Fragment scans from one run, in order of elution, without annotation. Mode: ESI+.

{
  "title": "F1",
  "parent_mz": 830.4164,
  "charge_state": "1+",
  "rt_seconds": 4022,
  "peakList": [[184.0055,195],[184.9282,18],[689.7659,1000],[690.6316,24],[769.8983,19],[770.7616,20],[771.6849,31],[793.9128,12],[811.8687,120],[812.8604,116]]
}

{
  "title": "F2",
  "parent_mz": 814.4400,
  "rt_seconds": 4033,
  "peakList": [[184.0331,1000],[392.3348,172],[476.4301,137],[543.5112,168],[549.5892,452],[569.5101,145],[629.5645,620],[795.9202,575],[796.8442,887],[797.7401,556]]
}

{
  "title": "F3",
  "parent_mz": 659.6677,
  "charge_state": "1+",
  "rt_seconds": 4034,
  "peakList": [[323.3295,85],[351.4025,80],[365.3769,84],[393.3973,88],[407.4531,87],[449.4291,89],[601.6897,90],[623.7717,100],[640.7752,80],[641.7612,1000]]
}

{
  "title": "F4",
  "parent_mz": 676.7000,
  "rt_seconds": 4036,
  "peakList": [[352.4333,62],[616.6108,54],[618.7385,103],[640.7375,59],[641.7829,136],[644.8024,95],[648.7881,77],[657.9055,62],[658.8297,1000],[659.7913,979]]
}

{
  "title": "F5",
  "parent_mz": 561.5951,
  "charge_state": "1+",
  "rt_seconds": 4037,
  "peakList": [[351.3853,127],[379.4435,124],[393.4685,139],[407.4004,117],[421.5090,161],[435.5186,160],[449.5289,129],[477.5627,133],[491.5920,127],[543.6216,1000]]
}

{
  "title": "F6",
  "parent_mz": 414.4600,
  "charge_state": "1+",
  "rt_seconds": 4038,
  "peakList": [[118.1388,118],[285.2198,129],[300.7522,358],[302.2760,261],[313.3321,173],[320.0530,98],[359.9189,599],[381.6941,184],[395.3670,133],[396.4806,1000]]
}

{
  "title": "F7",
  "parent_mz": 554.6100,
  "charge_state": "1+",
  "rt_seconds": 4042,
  "peakList": [[283.3188,12],[296.3307,245],[297.3340,338],[298.3374,54],[300.3253,29],[301.3291,39],[535.6004,159],[536.6041,62],[554.6133,1000]]
}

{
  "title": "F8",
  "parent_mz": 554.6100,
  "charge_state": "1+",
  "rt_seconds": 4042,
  "peakList": [[298.1880,23],[535.9106,1000],[536.8190,58]]
}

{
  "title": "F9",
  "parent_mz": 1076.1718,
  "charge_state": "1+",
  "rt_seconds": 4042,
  "peakList": [[268.2991,23],[296.3301,73],[506.5652,15],[524.5753,1000],[525.5789,408],[534.5958,18],[538.5907,39],[539.5950,20],[552.6062,997],[553.6094,453]]
}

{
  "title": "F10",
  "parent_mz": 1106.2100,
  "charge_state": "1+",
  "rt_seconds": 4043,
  "peakList": [[296.3296,185],[297.3335,147],[298.3390,18],[300.3257,32],[534.5896,16],[535.5987,51],[536.6034,29],[552.6056,500],[553.6093,1000],[554.6124,503]]
}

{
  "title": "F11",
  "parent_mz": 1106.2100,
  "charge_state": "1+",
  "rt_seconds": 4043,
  "peakList": [[552.8648,462],[553.7528,1000],[554.6644,434]]
}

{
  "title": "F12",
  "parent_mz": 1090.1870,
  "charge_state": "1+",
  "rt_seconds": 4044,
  "peakList": [[282.3149,22],[296.3301,57],[297.3336,14],[520.5811,14],[534.5980,14],[538.5907,976],[539.5942,508],[552.6063,1000],[553.6096,549]]
}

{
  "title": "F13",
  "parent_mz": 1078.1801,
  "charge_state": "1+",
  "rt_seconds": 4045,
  "peakList": [[268.2994,23],[296.3302,51],[297.3337,40],[524.5757,507],[525.5792,971],[526.5824,468],[539.5941,20],[552.6066,482],[553.6097,1000],[554.6130,521]]
}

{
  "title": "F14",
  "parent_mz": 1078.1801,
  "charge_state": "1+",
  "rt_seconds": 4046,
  "peakList": [[473.4287,13],[524.6915,539],[525.6697,923],[526.6370,405],[527.3574,19],[539.7373,17],[552.7598,577],[553.6897,1000],[554.6603,494],[555.5994,13]]
}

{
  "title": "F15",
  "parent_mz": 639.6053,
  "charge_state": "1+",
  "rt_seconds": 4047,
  "peakList": [[145.0311,76],[157.9923,62],[173.0535,308],[201.0896,1000],[219.1004,84],[243.2107,55],[604.6889,94],[620.7498,210],[621.7009,535],[622.6884,172]]
}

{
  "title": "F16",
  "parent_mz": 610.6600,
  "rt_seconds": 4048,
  "peakList": [[149.0444,267],[221.0836,368],[239.0942,225],[281.0501,195],[285.0087,495],[299.0609,300],[300.3253,166],[301.3290,163],[355.0689,1000],[400.9831,156]]
}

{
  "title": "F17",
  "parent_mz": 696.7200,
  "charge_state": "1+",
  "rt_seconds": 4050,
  "peakList": [[311.3311,138],[440.4922,927],[454.5349,181],[551.6636,103],[565.7256,209],[638.7410,104],[661.8021,113],[677.9003,218],[678.8012,1000],[679.6573,373]]
}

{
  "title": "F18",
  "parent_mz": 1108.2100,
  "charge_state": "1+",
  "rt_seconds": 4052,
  "peakList": [[296.3302,24],[297.3334,44],[298.3372,18],[535.5997,10],[536.6036,15],[552.6063,166],[553.6093,642],[554.6125,1000],[555.6160,681],[556.6185,163]]
}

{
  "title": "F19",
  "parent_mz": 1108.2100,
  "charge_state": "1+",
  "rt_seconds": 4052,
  "peakList": [[552.8551,177],[553.7946,658],[554.7512,1000],[555.7080,670],[556.6951,183]]
}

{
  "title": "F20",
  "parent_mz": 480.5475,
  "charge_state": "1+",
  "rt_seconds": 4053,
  "peakList": [[462.5026,7],[480.5496,1000]]
}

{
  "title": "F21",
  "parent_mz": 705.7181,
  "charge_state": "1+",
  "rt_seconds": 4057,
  "peakList": [[183.9703,122],[398.4214,52],[574.6488,306],[579.3819,189],[645.7225,84],[647.7760,57],[669.7579,97],[686.8516,276],[687.7885,1000],[688.7237,142]]
}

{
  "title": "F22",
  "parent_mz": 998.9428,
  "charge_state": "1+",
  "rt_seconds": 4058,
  "peakList": [[106.8775,38],[184.0727,1000],[191.2262,26],[241.0991,25],[304.0965,25],[505.4222,25],[746.5111,113],[747.5173,36],[822.7722,25],[980.9809,38]]
}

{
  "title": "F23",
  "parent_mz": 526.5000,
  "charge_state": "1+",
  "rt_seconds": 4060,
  "peakList": [[268.2992,15],[269.3025,16],[296.3301,11],[297.3336,17],[507.5678,17],[511.4706,5],[526.4965,1000]]
}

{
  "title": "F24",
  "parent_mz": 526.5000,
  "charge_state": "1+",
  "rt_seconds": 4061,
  "peakList": [[268.3208,123],[269.3088,160],[507.6840,1000],[508.6900,374]]
}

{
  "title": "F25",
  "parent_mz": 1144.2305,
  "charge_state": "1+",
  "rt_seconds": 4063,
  "peakList": [[533.5977,86],[552.8362,332],[592.7627,1000],[661.8444,107],[679.7889,130],[759.7062,693],[891.7174,106],[1084.2483,82],[1112.0905,380],[1126.1322,478]]
}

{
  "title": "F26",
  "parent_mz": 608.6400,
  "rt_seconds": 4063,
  "peakList": [[282.2890,91],[296.3437,198],[300.3284,1000],[301.3406,62],[356.4075,606],[548.6705,54],[552.4297,84],[589.7534,71],[590.7365,661],[591.5244,163]]
}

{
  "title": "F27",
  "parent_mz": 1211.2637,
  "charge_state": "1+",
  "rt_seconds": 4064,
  "peakList": [[585.5532,923],[587.6514,301],[607.5619,409],[609.6427,385],[613.6943,268],[635.6177,324],[1152.2635,376],[1180.1711,504],[1194.2961,1000],[1195.2571,633]]
}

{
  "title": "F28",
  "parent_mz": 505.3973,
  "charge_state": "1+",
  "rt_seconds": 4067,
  "peakList": [[151.1211,54],[281.1154,61],[283.1704,67],[403.3661,80],[447.4335,91],[449.4868,56],[469.5130,84],[487.5043,1000],[488.5863,57],[496.9205,55]]
}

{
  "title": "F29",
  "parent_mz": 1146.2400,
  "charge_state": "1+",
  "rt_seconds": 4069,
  "peakList": [[519.5279,38],[552.6639,434],[592.7247,35],[593.6730,42],[594.7223,1000],[595.6891,25],[608.7188,32],[759.8331,98],[1114.0552,60],[1128.0892,94]]
}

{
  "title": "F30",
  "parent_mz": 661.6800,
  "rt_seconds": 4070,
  "peakList": [[585.7668,45],[601.7017,43],[603.7437,84],[605.6608,73],[619.7660,54],[625.8005,182],[629.8767,48],[642.9129,139],[643.8013,1000],[644.6851,81]]
}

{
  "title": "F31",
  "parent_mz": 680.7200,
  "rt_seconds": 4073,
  "peakList": [[593.7300,142],[595.7996,173],[605.7732,65],[624.7314,76],[627.8785,86],[644.7777,96],[645.8057,304],[661.8932,205],[662.8192,1000],[663.7979,758]]
}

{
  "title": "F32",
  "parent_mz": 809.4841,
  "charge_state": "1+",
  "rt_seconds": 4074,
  "peakList": [[95.0852,41],[97.1010,36],[109.1007,49],[123.1165,38],[146.9813,103],[184.0727,1000],[185.0765,113],[340.0043,45],[626.5827,172],[750.5807,70]]
}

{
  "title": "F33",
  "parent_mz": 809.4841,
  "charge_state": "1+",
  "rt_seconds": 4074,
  "peakList": [[183.9949,188],[340.0532,154],[417.4142,544],[435.4540,1000],[749.6963,211],[750.6644,900],[753.7068,128],[790.9752,213],[791.8550,600],[792.6259,236]]
}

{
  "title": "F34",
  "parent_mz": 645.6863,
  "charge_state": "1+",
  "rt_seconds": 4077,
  "peakList": [[393.4132,65],[477.5644,64],[519.6632,53],[585.6957,60],[587.6650,124],[603.7822,93],[609.7980,82],[626.8122,63],[627.7298,1000],[628.6737,156]]
}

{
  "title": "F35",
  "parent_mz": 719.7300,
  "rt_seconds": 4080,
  "peakList": [[184.0233,94],[578.6382,534],[659.7465,128],[660.8167,87],[662.8193,127],[663.7512,119],[683.8853,130],[700.8585,346],[701.8392,1000],[702.8044,186]]
}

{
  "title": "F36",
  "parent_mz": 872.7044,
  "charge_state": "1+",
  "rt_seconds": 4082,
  "peakList": [[184.0521,1000],[543.4276,43],[687.8081,154],[731.7574,50],[812.9014,53],[813.8700,87],[814.9833,45],[854.0449,118],[854.9800,375],[855.9761,48]]
}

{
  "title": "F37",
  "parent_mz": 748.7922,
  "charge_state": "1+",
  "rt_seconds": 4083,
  "peakList": [[184.0188,655],[364.2795,503],[385.2601,204],[390.2874,57],[607.6818,283],[688.8037,89],[690.7678,138],[712.7357,82],[730.7805,1000],[731.7876,331]]
}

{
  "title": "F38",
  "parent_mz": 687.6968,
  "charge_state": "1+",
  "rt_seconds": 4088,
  "peakList": [[477.5046,81],[554.7037,173],[555.7115,367],[556.7053,152],[603.7022,98],[627.7061,105],[629.7528,87],[651.7785,108],[668.8453,95],[669.7903,1000]]
}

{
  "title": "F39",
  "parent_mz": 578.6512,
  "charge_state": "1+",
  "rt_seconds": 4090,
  "peakList": [[95.0853,226],[200.2004,320],[268.2991,274],[294.3147,623],[296.3303,229],[322.3461,246],[324.3614,744],[560.6133,1000],[561.6172,229]]
}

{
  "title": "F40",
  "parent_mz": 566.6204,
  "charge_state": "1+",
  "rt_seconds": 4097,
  "peakList": [[281.3352,103],[282.3347,191],[298.3248,104],[299.3391,157],[300.3327,678],[309.3138,141],[310.3694,206],[356.4317,105],[548.7115,1000],[549.6548,140]]
}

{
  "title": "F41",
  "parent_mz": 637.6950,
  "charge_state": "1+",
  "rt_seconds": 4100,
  "peakList": [[259.1951,275],[367.3607,86],[581.2977,367],[590.7952,118],[591.7383,1000],[602.7459,106],[609.7843,106],[618.8174,192],[619.7821,886],[620.7330,873]]
}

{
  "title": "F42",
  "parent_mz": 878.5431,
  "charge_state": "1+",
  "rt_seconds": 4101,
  "peakList": [[183.9859,238],[595.5250,122],[597.5068,304],[598.5860,210],[737.7518,149],[819.7152,277],[843.1803,100],[859.9304,443],[860.8745,1000],[861.9102,159]]
}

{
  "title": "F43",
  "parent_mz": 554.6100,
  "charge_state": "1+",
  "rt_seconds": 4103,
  "peakList": [[283.3187,11],[296.3305,214],[297.3338,285],[298.3372,51],[300.3252,24],[301.3287,35],[535.5999,135],[536.6035,60],[554.6130,1000]]
}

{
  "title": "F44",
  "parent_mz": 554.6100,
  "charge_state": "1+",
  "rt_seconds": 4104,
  "peakList": [[535.8728,1000],[536.8810,47]]
}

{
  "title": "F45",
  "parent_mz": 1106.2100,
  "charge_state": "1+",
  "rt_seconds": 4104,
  "peakList": [[296.3305,43],[297.3335,28],[535.5955,17],[552.6058,506],[553.6091,1000],[554.6122,481]]
}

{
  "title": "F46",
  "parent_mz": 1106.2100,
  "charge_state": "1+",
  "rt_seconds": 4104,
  "peakList": [[552.7796,511],[553.7406,1000],[554.6892,514],[555.4691,24]]
}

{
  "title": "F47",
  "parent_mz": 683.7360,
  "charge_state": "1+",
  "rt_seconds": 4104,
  "peakList": [[132.1379,187],[133.1412,33],[296.3299,20],[297.3334,15],[535.6000,13],[552.6064,196],[553.6094,1000]]
}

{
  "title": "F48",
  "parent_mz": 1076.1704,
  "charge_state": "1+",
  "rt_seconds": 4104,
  "peakList": [[268.2989,112],[272.2939,12],[282.3141,11],[296.3299,323],[300.3246,34],[506.5640,57],[524.5747,963],[534.5956,61],[552.6057,1000]]
}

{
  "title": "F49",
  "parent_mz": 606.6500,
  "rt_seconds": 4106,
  "peakList": [[265.2822,14],[284.3279,794],[284.9336,57],[298.3509,16],[312.3868,63],[340.3885,1000],[341.0434,54],[587.7006,19],[588.7347,126],[589.7386,46]]
}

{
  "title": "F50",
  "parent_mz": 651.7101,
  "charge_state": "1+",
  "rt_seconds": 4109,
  "peakList": [[295.2543,101],[296.3461,105],[324.3951,115],[593.7604,90],[595.7656,123],[616.7770,81],[619.6534,88],[632.8578,162],[633.7505,1000],[634.7243,457]]
}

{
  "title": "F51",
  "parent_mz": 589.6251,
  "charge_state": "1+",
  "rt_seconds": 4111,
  "peakList": [[151.0803,112],[337.3611,115],[421.4632,154],[435.5218,137],[449.4784,123],[463.5425,142],[477.5139,117],[505.5988,154],[571.6646,1000],[572.6270,117]]
}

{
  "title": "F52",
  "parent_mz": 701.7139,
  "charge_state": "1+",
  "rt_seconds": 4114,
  "peakList": [[365.3504,66],[407.4231,66],[491.5619,66],[613.7338,77],[641.7609,69],[643.7393,90],[645.8044,69],[665.7875,96],[682.9799,118],[683.7962,1000]]
}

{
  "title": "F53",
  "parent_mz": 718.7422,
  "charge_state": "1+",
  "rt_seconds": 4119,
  "peakList": [[184.0210,55],[577.5928,393],[660.8320,57],[662.8375,43],[682.7743,43],[683.7843,131],[686.8073,76],[699.8165,102],[700.8230,454],[701.7695,1000]]
}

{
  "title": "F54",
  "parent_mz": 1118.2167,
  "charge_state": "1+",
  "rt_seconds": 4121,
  "peakList": [[254.2834,47],[282.3139,35],[296.3301,231],[300.3247,32],[324.3613,24],[352.3928,49],[534.5977,61],[548.6133,59],[552.6060,964],[566.6219,1000]]
}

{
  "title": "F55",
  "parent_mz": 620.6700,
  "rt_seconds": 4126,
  "peakList": [[284.3297,316],[310.3221,156],[340.3997,215],[352.4048,169],[366.4287,229],[522.7087,131],[585.7537,130],[590.7445,323],[602.6656,966],[603.7311,1000]]
}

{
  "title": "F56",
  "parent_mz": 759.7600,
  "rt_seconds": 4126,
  "peakList": [[184.0208,270],[281.0019,134],[504.0974,128],[703.7729,693],[712.8286,98],[713.9382,109],[723.8331,102],[727.9253,94],[740.8750,97],[741.8318,1000]]
}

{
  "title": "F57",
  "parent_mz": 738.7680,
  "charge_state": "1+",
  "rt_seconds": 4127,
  "peakList": [[378.3294,224],[597.4834,123],[607.7281,423],[673.7931,130],[680.7310,234],[695.5984,105],[703.8031,306],[720.1379,165],[720.7727,1000],[721.7592,386]]
}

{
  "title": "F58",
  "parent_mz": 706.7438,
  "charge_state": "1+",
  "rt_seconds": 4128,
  "peakList": [[184.0394,86],[324.3562,66],[382.4382,81],[632.8464,59],[653.7979,125],[670.9871,85],[671.8339,1000],[687.8010,108],[688.8309,433],[689.7959,369]]
}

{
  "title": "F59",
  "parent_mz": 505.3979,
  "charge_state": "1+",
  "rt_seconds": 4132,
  "peakList": [[123.1139,68],[151.1322,161],[281.1541,65],[417.2839,69],[435.3108,60],[445.5052,64],[447.4661,90],[469.4792,77],[487.4690,1000],[488.6585,148]]
}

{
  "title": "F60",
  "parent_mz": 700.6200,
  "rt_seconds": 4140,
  "peakList": [[553.7482,81],[554.7005,153],[567.8100,119],[568.7110,435],[569.7056,212],[572.6824,96],[642.6541,92],[681.8086,377],[682.7800,810],[683.6813,1000]]
}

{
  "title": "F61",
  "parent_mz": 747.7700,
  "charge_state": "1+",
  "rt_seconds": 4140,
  "peakList": [[95.0851,37],[97.1008,27],[109.1009,29],[111.1168,20],[123.1162,34],[124.9992,25],[184.0727,1000],[185.0764,129],[606.5496,24],[729.7688,35]]
}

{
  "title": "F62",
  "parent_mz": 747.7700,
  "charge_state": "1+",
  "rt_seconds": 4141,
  "peakList": [[184.0278,220],[605.7939,54],[606.6569,566],[649.6757,65],[687.7842,108],[689.7635,38],[711.7999,94],[715.7369,50],[729.8213,1000],[730.7069,195]]
}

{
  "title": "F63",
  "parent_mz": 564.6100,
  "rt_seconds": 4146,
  "peakList": [[298.3483,650],[519.6619,403],[546.7335,1000],[547.5737,745]]
}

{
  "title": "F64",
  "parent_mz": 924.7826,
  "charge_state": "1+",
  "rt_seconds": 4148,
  "peakList": [[439.4196,242],[467.4218,476],[493.4336,375],[509.4480,360],[577.6069,1000],[653.6254,213],[737.7449,562],[765.7040,247],[906.9816,250],[907.8569,329]]
}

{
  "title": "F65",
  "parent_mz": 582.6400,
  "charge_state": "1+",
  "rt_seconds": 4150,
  "peakList": [[268.5420,39],[269.5639,31],[296.5634,73],[297.5807,78],[324.6096,78],[325.6354,103],[352.6426,44],[353.6375,72],[563.9929,1000]]
}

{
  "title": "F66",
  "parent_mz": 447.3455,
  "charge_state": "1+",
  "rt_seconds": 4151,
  "peakList": [[85.0769,189],[99.1103,136],[141.0946,618],[148.9850,62],[167.1354,15],[289.1125,1000],[289.9071,14],[307.1841,263],[429.4334,43],[431.1773,48]]
}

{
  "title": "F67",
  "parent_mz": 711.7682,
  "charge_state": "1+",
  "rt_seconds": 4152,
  "peakList": [[132.1381,223],[296.3305,11],[562.6282,16],[580.6381,1000],[581.6416,250]]
}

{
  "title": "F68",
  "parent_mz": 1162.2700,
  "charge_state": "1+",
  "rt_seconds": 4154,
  "peakList": [[296.3310,12],[297.3333,10],[324.3610,10],[563.6288,19],[580.6380,492],[581.6409,1000],[582.6447,501]]
}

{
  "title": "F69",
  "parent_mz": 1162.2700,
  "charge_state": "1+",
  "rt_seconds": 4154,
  "peakList": [[580.8800,546],[581.7726,1000],[582.6796,507],[583.4427,22]]
}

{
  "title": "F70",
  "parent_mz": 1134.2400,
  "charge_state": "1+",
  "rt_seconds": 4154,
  "peakList": [[296.3296,47],[297.3331,35],[535.5935,15],[552.6060,498],[553.6092,960],[554.6124,490],[563.6225,15],[580.6373,445],[581.6400,1000],[582.6437,534]]
}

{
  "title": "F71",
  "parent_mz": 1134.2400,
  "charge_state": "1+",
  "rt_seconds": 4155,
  "peakList": [[535.7064,10],[552.7735,464],[553.7394,893],[554.6888,435],[555.4236,27],[580.7776,463],[581.7562,1000],[582.7297,515],[583.3865,22]]
}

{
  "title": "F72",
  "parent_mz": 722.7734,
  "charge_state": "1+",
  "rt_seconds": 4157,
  "peakList": [[646.6415,41],[647.7170,91],[659.7598,43],[662.8025,49],[663.6863,34],[669.8025,152],[687.8079,522],[703.9674,81],[704.9343,419],[705.7893,1000]]
}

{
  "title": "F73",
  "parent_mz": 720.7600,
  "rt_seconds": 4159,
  "peakList": [[95.0853,39],[97.1005,34],[109.1007,49],[123.1160,44],[137.1323,22],[184.0726,1000],[268.2969,27],[335.3417,27],[391.4026,22],[702.7467,63]]
}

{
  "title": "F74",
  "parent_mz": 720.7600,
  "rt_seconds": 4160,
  "peakList": [[184.0375,70],[339.3686,60],[367.4311,51],[381.3360,53],[409.4730,52],[647.7626,53],[685.8271,270],[701.7830,89],[702.8989,437],[703.7828,1000]]
}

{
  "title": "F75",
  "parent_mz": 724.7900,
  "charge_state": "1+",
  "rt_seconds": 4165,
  "peakList": [[361.3079,21],[364.3311,85],[606.8083,21],[607.7606,34],[669.6307,32],[688.9779,123],[689.8474,161],[705.7822,47],[706.8783,1000],[707.8175,79]]
}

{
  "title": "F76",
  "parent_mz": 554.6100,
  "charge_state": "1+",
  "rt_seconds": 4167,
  "peakList": [[535.8763,1000],[536.8215,73]]
}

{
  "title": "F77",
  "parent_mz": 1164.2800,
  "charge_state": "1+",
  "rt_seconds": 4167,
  "peakList": [[296.3302,13],[297.3329,17],[325.3641,18],[563.6296,12],[564.6349,14],[580.6381,148],[581.6404,673],[582.6442,1000],[583.6479,666],[584.6503,158]]
}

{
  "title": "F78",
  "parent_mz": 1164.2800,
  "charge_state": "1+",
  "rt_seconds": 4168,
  "peakList": [[580.7770,184],[581.8206,692],[582.7801,1000],[583.7291,715],[584.7214,190]]
}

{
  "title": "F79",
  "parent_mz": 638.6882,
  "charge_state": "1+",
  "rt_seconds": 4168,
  "peakList": [[300.3173,241],[326.3196,84],[329.3307,167],[354.4315,87],[578.8770,168],[582.3098,179],[592.7955,95],[619.9644,324],[620.7460,1000],[621.6755,344]]
}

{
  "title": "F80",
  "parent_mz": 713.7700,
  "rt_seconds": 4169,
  "peakList": [[109.1009,10],[123.1164,10],[132.1379,175],[133.1411,65],[580.6376,57],[581.6405,402],[582.6442,1000],[713.7601,109]]
}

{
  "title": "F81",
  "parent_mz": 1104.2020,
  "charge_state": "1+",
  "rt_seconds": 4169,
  "peakList": [[268.2995,107],[296.3303,309],[324.3618,57],[352.3941,23],[506.5654,62],[524.5752,937],[534.5941,45],[552.6063,832],[562.6279,49],[580.6379,1000]]
}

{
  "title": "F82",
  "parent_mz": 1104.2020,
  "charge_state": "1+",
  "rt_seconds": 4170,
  "peakList": [[506.7739,11],[524.6584,809],[525.3953,34],[552.7045,734],[553.3159,33],[580.7595,1000],[581.6796,27]]
}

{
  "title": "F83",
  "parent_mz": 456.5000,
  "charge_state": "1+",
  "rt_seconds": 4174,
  "peakList": [[300.3259,250],[301.3284,985],[302.3318,1000],[311.3481,87],[312.3531,120],[330.3615,60],[339.3815,71],[340.3832,136],[368.4163,63],[410.4607,71]]
}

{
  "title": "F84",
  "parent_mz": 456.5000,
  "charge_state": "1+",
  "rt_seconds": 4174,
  "peakList": [[300.3255,247],[301.3145,1000],[302.3181,890],[303.3505,13],[311.3386,15],[329.3487,34],[410.5000,13],[438.4824,25]]
}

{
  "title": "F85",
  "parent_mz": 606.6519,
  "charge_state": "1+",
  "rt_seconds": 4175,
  "peakList": [[294.3566,84],[296.3712,52],[300.3546,65],[356.4404,72],[577.9008,45],[587.7772,74],[588.7920,1000],[589.7504,55]]
}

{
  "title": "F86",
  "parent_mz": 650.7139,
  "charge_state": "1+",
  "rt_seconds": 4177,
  "peakList": [[153.0758,44],[295.3175,110],[300.3162,67],[310.3615,163],[323.3789,123],[356.4261,72],[398.4254,44],[632.1219,36],[632.8612,222],[633.7398,1000]]
}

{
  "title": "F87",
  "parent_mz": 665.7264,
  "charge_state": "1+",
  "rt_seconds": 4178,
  "peakList": [[171.0506,281],[227.0818,151],[245.1616,179],[553.4532,135],[608.4907,198],[609.4631,1000],[630.6829,287],[646.9188,174],[647.7627,673],[648.7116,536]]
}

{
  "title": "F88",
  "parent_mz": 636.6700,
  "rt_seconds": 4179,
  "peakList": [[300.3247,263],[310.3453,137],[324.3610,513],[326.3406,171],[327.3440,221],[328.3561,1000],[352.3921,297],[356.3870,846],[380.4228,166],[618.6908,268]]
}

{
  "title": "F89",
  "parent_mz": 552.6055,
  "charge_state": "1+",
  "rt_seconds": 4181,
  "peakList": [[506.7212,56],[534.7551,1000],[535.7548,290]]
}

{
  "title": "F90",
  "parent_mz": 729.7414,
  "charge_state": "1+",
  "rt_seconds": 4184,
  "peakList": [[379.4070,74],[421.4542,67],[435.4568,65],[463.5276,70],[477.4919,69],[505.5613,67],[671.7863,81],[693.8665,99],[710.9188,133],[711.8495,1000]]
}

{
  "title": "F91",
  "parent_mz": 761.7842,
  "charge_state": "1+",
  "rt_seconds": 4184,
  "peakList": [[184.0526,1000],[185.0475,168],[505.3310,56],[701.7070,57],[703.8196,43],[725.9062,110],[726.8961,87],[729.8807,46],[743.7769,613],[744.8429,435]]
}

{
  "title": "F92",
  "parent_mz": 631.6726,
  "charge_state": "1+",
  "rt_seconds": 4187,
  "peakList": [[379.4269,96],[407.4549,93],[421.4979,110],[435.5067,111],[463.5382,105],[477.5582,118],[491.5993,99],[519.5899,123],[547.6474,143],[613.7432,1000]]
}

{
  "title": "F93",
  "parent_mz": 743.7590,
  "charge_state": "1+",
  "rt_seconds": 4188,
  "peakList": [[309.2706,54],[351.2742,60],[365.2842,67],[379.4039,59],[407.3961,59],[655.7666,60],[685.7999,84],[707.8220,94],[725.7788,1000],[726.6228,60]]
}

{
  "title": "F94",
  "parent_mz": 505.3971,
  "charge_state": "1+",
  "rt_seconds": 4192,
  "peakList": [[123.0785,76],[151.1286,69],[253.2296,91],[407.4783,68],[445.5278,67],[447.3795,83],[469.5180,74],[487.4825,1000],[488.3510,106],[496.8372,76]]
}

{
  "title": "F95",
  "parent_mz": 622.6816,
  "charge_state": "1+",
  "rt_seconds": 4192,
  "peakList": [[267.2997,99],[282.3084,166],[298.3459,82],[300.3188,773],[323.3483,130],[338.3948,253],[354.3931,116],[356.3968,1000],[604.7161,300],[605.6973,117]]
}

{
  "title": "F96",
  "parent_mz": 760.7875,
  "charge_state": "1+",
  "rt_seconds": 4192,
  "peakList": [[124.9995,50],[184.0727,1000]]
}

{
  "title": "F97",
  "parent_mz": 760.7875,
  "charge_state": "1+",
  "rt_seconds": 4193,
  "peakList": [[184.0565,1000],[184.8873,28],[504.2936,31],[700.8282,34],[704.8267,49],[725.0035,29],[725.8276,59],[728.9288,55],[742.8671,353],[743.8680,466]]
}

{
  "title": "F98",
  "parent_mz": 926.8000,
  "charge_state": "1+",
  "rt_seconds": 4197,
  "peakList": [[467.4574,69],[577.6345,103],[578.6316,195],[579.6337,314],[626.6371,152],[627.6247,155],[652.6492,106],[653.6539,147],[909.0052,206],[909.8960,1000]]
}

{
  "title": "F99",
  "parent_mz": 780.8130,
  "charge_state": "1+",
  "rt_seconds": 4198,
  "peakList": [[389.4308,119],[392.3447,277],[639.7035,195],[715.8376,150],[717.9121,130],[720.9808,121],[721.6298,251],[745.7957,421],[762.7601,1000],[763.7648,363]]
}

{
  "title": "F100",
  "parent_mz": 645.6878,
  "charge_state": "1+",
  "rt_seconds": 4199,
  "peakList": [[421.4898,123],[435.5237,143],[463.5302,148],[491.5547,125],[505.5892,131],[519.6129,155],[547.6945,140],[575.6849,126],[589.6867,148],[627.7006,1000]]
}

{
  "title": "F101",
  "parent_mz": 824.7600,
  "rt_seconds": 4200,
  "peakList": [[524.5615,521],[525.5646,493],[549.5963,229],[550.6189,822],[551.5967,1000],[552.5701,382],[553.5745,414],[578.6190,442],[579.6010,594],[807.8220,233]]
}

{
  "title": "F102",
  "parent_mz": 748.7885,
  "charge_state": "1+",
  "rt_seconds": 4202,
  "peakList": [[95.0851,41],[97.1009,27],[99.0807,20],[109.1007,41],[123.1163,40],[124.9995,49],[130.0861,19],[184.0727,1000],[185.0767,32],[674.7473,26]]
}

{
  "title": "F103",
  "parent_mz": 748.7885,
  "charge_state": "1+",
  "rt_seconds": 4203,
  "peakList": [[184.0093,94],[364.3436,85],[424.4524,53],[674.8774,59],[695.8450,122],[712.8794,54],[713.8344,1000],[714.8041,46],[730.7793,280],[731.8055,344]]
}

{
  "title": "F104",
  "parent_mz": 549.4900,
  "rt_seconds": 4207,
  "peakList": [[123.1334,212],[135.0756,221],[211.2256,369],[219.2520,322],[237.2469,983],[239.2910,564],[265.2874,734],[313.3190,1000],[475.5488,206],[531.5934,275]]
}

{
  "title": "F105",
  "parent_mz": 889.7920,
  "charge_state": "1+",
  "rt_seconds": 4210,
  "peakList": [[551.6309,103],[590.7040,120],[592.6875,122],[829.8386,270],[830.8385,163],[831.9088,121],[854.9967,212],[871.0542,299],[871.9540,799],[872.8693,1000]]
}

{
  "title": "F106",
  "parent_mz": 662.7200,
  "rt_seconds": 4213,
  "peakList": [[284.2846,720],[338.3767,66],[340.3779,1000],[356.4133,695],[394.4570,50],[626.6774,52],[627.8169,69],[643.8127,68],[644.7908,577],[645.7838,701]]
}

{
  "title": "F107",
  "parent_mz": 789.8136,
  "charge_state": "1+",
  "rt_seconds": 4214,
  "peakList": [[184.0581,570],[185.0331,92],[604.6449,153],[729.8652,91],[747.7626,54],[753.9261,86],[757.9391,58],[771.0249,240],[771.9392,1000],[772.8604,220]]
}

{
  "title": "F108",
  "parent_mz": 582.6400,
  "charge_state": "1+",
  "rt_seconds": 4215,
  "peakList": [[563.8875,1000],[564.7828,65]]
}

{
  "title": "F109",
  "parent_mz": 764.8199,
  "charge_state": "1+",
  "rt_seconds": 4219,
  "peakList": [[579.6638,48],[623.5710,185],[688.8260,43],[689.9034,85],[711.9464,131],[728.9338,61],[729.8673,506],[746.0304,65],[746.9244,923],[747.8857,1000]]
}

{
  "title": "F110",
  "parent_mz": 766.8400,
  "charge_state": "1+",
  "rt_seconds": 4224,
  "peakList": [[625.5503,100],[711.6771,27],[713.9644,13],[722.6359,13],[730.9550,106],[731.8818,130],[748.0093,51],[748.8895,1000],[749.7817,96],[766.8508,286]]
}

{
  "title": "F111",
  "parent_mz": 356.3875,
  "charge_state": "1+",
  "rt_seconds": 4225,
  "peakList": [[296.0643,12],[338.3847,1000],[339.3455,75],[356.3927,937]]
}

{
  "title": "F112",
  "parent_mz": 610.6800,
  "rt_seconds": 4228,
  "peakList": [[591.9431,1000],[592.8837,50]]
}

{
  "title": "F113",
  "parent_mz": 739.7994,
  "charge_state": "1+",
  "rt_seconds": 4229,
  "peakList": [[132.1380,226],[133.1413,10],[296.3304,20],[352.3929,17],[590.6578,20],[608.6686,1000],[609.6732,373]]
}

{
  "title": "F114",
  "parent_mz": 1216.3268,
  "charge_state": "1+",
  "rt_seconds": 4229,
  "peakList": [[106.8749,27],[192.8196,27],[238.9131,25],[296.3304,111],[323.8137,33],[352.3945,83],[583.1826,26],[590.6577,119],[608.6680,1000],[609.6759,47]]
}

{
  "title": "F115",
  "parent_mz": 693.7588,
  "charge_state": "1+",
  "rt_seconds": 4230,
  "peakList": [[300.3542,74],[301.3411,33],[338.3222,41],[357.3930,31],[633.6221,46],[635.5157,25],[647.7482,45],[674.9620,95],[675.9402,301],[676.7895,1000]]
}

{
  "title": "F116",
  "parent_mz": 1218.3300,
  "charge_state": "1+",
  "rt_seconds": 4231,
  "peakList": [[296.3300,16],[297.3338,15],[352.3928,16],[353.3954,14],[591.6589,19],[592.6633,10],[608.6682,495],[609.6722,1000],[610.6756,510]]
}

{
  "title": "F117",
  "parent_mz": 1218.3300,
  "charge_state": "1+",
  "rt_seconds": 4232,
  "peakList": [[591.9285,10],[608.9406,562],[609.8358,1000],[610.7410,482],[611.4631,26]]
}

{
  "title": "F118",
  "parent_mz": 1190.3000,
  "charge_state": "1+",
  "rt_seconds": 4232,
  "peakList": [[296.3289,31],[297.3344,20],[352.3920,15],[580.6378,522],[581.6407,990],[582.6447,460],[591.6609,17],[608.6684,474],[609.6723,1000],[610.6758,522]]
}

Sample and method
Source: Homo sapiens
Mass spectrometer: LTQ Orbitrap Velos
Run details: time: 36 h; material: primary lung fibroblasts; treatment: mock infection (control); method: lipidomics LC-MS/MS, HSST3 column, positive mode
Data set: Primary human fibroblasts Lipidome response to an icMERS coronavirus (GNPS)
